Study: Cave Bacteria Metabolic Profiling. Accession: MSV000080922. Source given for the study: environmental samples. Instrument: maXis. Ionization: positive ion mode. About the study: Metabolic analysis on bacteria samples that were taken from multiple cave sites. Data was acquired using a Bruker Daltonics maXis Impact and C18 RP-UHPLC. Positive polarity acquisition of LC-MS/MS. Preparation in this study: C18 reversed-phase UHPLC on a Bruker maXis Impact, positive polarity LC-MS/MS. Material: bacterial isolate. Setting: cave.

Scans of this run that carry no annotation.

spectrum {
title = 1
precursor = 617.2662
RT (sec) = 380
558.019(0.504),
540.009(1.000),
477.988(0.401),
475.998(0.262),
437.200(0.557),
415.965(0.248),
413.975(0.228),
339.289(0.549),
331.957(0.211),
286.988(0.370)
}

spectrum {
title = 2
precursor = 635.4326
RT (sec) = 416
635.431(1.000),
633.342(0.090),
375.934(0.107),
365.139(0.087),
355.221(0.134),
339.186(0.124),
321.237(0.113),
274.920(0.100),
110.077(0.104),
89.028(0.090)
}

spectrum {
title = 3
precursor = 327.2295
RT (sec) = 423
327.229(1.000),
281.125(0.070),
195.144(0.066),
149.022(0.103),
137.011(0.100),
135.110(0.066),
105.072(0.112),
95.088(0.073),
91.073(0.067),
86.095(0.067)
}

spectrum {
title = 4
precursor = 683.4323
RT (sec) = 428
683.430(1.000),
681.555(0.049),
664.312(0.048),
385.171(0.083),
301.141(0.091),
292.234(0.082),
214.845(0.049),
162.901(0.050),
136.075(0.049),
80.055(0.058)
}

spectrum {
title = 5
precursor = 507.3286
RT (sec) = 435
507.327(1.000),
437.246(0.042),
421.218(0.048),
382.194(0.059),
328.238(0.048),
302.151(0.043),
293.758(0.044),
225.829(0.045),
155.119(0.040),
111.114(0.043)
}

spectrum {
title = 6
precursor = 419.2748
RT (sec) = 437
419.277(1.000),
336.176(0.151),
330.164(0.125),
321.211(0.160),
299.052(0.118),
211.143(0.116),
208.922(0.116),
194.931(0.114),
184.891(0.146),
141.052(0.134)
}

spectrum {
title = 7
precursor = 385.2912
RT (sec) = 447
385.289(1.000),
328.227(0.204),
327.230(0.491),
325.212(0.114),
324.326(0.199),
284.116(0.105),
268.062(0.105),
220.071(0.129),
151.107(0.151),
104.049(0.102)
}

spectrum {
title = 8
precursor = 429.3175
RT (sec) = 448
429.316(1.000),
367.267(0.079),
325.228(0.070),
324.323(0.097),
234.076(0.068),
231.171(0.063),
227.055(0.061),
133.092(0.061),
109.103(0.060),
101.060(0.067)
}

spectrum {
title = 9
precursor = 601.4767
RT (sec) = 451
477.733(0.115),
328.235(0.344),
327.230(1.000),
321.241(0.440),
314.721(0.106),
301.139(0.364),
298.243(0.125),
297.238(0.946),
283.272(0.104),
177.090(0.109)
}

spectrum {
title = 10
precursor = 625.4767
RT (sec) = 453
623.030(0.514),
622.028(1.000),
558.016(0.043),
541.008(0.062),
540.005(0.196),
477.987(0.066),
475.994(0.056),
393.970(0.056),
327.228(0.090)
}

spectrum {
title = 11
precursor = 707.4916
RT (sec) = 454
707.486(1.000),
564.505(0.289),
563.498(0.375),
369.961(0.113),
364.240(0.113),
343.220(0.171),
327.235(0.201),
304.265(0.112),
231.111(0.117),
133.090(0.142)
}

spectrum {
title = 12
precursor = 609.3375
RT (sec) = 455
609.336(1.000),
343.229(0.083),
329.234(0.226),
328.233(0.171),
327.291(0.072),
327.228(0.437),
325.149(0.066),
313.223(0.072),
301.140(0.088),
229.143(0.065)
}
